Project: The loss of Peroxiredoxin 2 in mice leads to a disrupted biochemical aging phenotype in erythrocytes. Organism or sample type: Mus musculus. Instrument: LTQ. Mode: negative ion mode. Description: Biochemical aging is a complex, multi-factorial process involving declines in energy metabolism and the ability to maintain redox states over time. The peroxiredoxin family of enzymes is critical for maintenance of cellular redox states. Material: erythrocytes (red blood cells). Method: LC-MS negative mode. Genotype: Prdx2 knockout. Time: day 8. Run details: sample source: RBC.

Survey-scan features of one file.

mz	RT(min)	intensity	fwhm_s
843.3	6.16	3.1e3	2
492.7	6.16	3.1e3	5
623.6	6.16	2.9e3	7
669.5	6.16	2.8e3	6
894.0	6.16	2.4e3	5
668.4	6.16	2.3e3	5
236.2	6.16	2.1e3	8
857.5	6.17	1.1e4	5
398.4	6.17	5.4e3	4
903.6	6.17	4.6e3	8
788.7	6.17	4.4e3	4
396.7	6.17	4.3e3	5
688.3	6.17	4.2e3	5
894.9	6.17	3.6e3	3
687.2	6.17	2.8e3	4
322.5	6.17	2.5e3	4
426.4	6.17	2.3e3	7
378.3	6.17	2.2e3	5
472.2	6.17	2.2e3	4
723.0	6.18	9.6e3	2
778.5	6.18	7.7e3	6
748.7	6.18	5.1e3	3
314.4	6.18	4.4e3	4
476.4	6.18	4.2e3	9
690.2	6.18	4.1e3	5
692.7	6.18	3.5e3	5
275.2	6.18	3.3e3	3
416.4	6.18	3.3e3	5
358.7	6.18	3.1e3	2
412.8	6.18	2.6e3	5
432.6	6.18	2.5e3	6
890.5	6.18	2.4e3	8
453.4	6.18	2.3e3	8
488.4	6.18	1.8e3	3
211.2	6.18	9.1e3	52
327.3	6.18	6.2e3	5
663.1	6.18	5.9e3	3
855.5	6.18	5.5e3	8
868.1	6.18	4.5e3	14
463.7	6.18	4.3e3	6
408.8	6.18	4.2e3	3
504.5	6.18	3.8e3	3
440.8	6.18	3.7e3	7
689.1	6.18	3.3e3	3
498.8	6.18	3.3e3	3
736.2	6.18	3.2e3	3
521.6	6.18	2.6e3	10
536.6	6.18	2.0e3	6
660.7	6.19	7.3e3	9
803.5	6.19	6.0e3	7
374.3	6.19	5.3e3	5
664.3	6.19	4.5e3	11
238.2	6.19	4.3e3	7
353.4	6.19	4.1e3	4
388.7	6.19	3.2e3	7
538.6	6.19	2.1e3	8
390.2	6.19	1.6e3	5
303.4	6.20	7.8e3	2
356.9	6.20	6.4e3	6
665.1	6.20	5.0e3	3
863.3	6.20	2.9e3	6
676.3	6.20	2.5e3	2
752.5	6.20	2.2e3	6
563.7	6.20	2.1e3	3
608.6	6.20	2.0e3	6
506.6	6.20	1.1e4	9
636.8	6.20	5.2e3	3
397.4	6.20	3.2e3	3
369.4	6.20	3.1e3	7
349.4	6.20	3.0e3	8
782.4	6.20	2.4e3	3
457.5	6.20	2.3e3	6
421.8	6.20	2.2e3	3
651.5	6.20	2.2e3	2
547.8	6.20	1.4e3	3
901.8	6.21	5.2e3	5
509.7	6.21	3.5e3	2
440.0	6.21	3.0e3	3
807.2	6.21	3.0e3	7
535.6	6.21	2.4e3	6
494.4	6.21	2.4e3	5
584.9	6.21	2.3e3	3
422.4	6.21	2.1e3	5
908.2	6.21	2.0e3	6
918.5	6.21	1.5e3	3
181.1	6.22	7.6e3	24
442.7	6.22	6.5e3	8
750.4	6.22	5.3e3	5
842.2	6.22	5.1e3	8
477.4	6.22	4.5e3	10
310.6	6.22	4.1e3	5
735.2	6.22	3.7e3	4
780.6	6.22	2.8e3	2
749.1	6.22	2.7e3	9
360.5	6.22	2.4e3	5
449.7	6.22	2.2e3	2
886.8	6.23	6.0e3	6
862.7	6.23	5.5e3	4
100.2	6.23	5.1e3	30
226.2	6.23	3.8e3	10
463.1	6.23	3.1e3	4
413.4	6.23	2.6e3	6
357.7	6.23	2.6e3	3
869.3	6.23	2.2e3	4
504.3	6.23	2.0e3	4
821.2	6.23	1.0e4	6
160.3	6.23	7.3e3	4
460.6	6.23	6.9e3	3
372.6	6.23	5.8e3	6
415.1	6.23	4.7e3	4
374.9	6.23	3.9e3	4
222.2	6.23	3.7e3	11
667.9	6.23	2.5e3	4
370.4	6.23	2.2e3	5
817.6	6.24	1.1e4	2
506.2	6.24	9.0e3	8
723.5	6.24	5.9e3	6
505.4	6.24	5.7e3	5
795.1	6.24	5.4e3	6
520.5	6.24	4.2e3	6
324.4	6.24	3.6e3	6
366.3	6.24	2.6e3	4
455.2	6.24	2.6e3	3
492.3	6.24	2.4e3	3
577.7	6.24	2.0e3	4
336.3	6.24	1.8e3	4
671.4	6.24	1.4e3	3
763.8	6.25	7.7e3	4
148.2	6.25	7.6e3	34
441.1	6.25	5.3e3	3
809.1	6.25	4.7e3	10
651.9	6.25	3.7e3	3
480.6	6.25	3.7e3	3
218.3	6.25	3.5e3	4
385.6	6.25	3.0e3	6
691.7	6.25	2.8e3	3
611.7	6.25	2.7e3	3
802.1	6.25	2.4e3	2
715.5	6.25	2.4e3	3
864.7	6.25	2.0e3	4
482.6	6.25	1.9e3	5
806.4	6.25	1.9e3	3
702.5	6.25	1.2e3	3
461.4	6.25	7.7e3	3
398.8	6.25	7.1e3	8
662.8	6.25	6.0e3	3
464.2	6.25	4.9e3	6
903.9	6.25	4.0e3	5
664.6	6.25	3.8e3	3
396.3	6.25	3.0e3	7
536.0	6.25	2.8e3	4
849.3	6.25	2.4e3	8
639.6	6.25	2.1e3	4
571.7	6.25	2.0e3	3
796.6	6.25	1.2e3	3
794.1	6.26	8.8e3	9
554.5	6.26	8.5e3	3
662.1	6.26	6.8e3	2
681.7	6.26	5.2e3	5
343.7	6.26	4.4e3	3
433.5	6.26	4.2e3	2
810.4	6.26	4.2e3	4
328.7	6.26	3.9e3	14
258.3	6.26	3.5e3	7
720.5	6.26	3.2e3	2
493.3	6.26	2.7e3	6
397.6	6.26	2.7e3	6
628.4	6.26	1.9e3	4
678.7	6.26	1.9e3	3
722.5	6.27	9.9e3	6
441.5	6.27	5.4e3	10
695.2	6.27	3.7e3	3
700.6	6.27	3.4e3	10
870.3	6.27	3.0e3	7
357.4	6.27	2.8e3	3
596.4	6.27	2.3e3	4
692.6	6.27	2.2e3	4
787.6	6.27	2.2e3	5
296.2	6.27	2.1e3	4
607.4	6.27	1.9e3	3
494.8	6.27	1.8e3	3
737.4	6.27	1.7e3	3
514.8	6.27	1.7e3	3
371.0	6.27	1.6e3	3
425.3	6.28	8.9e3	2
856.0	6.28	3.3e3	3
363.2	6.28	2.8e3	3
266.7	6.28	2.7e3	4
570.5	6.28	2.6e3	6
585.4	6.28	2.5e3	4
377.0	6.28	2.2e3	3
321.4	6.28	1.7e3	6
755.6	6.28	1.6e3	3
260.3	6.28	1.2e3	3
750.8	6.28	1.7e3	3
304.5	6.29	1.5e3	4
861.0	6.29	1.4e3	1
312.5	6.30	5.6e3	7
439.5	6.30	2.9e3	6
387.8	6.30	1.9e3	4
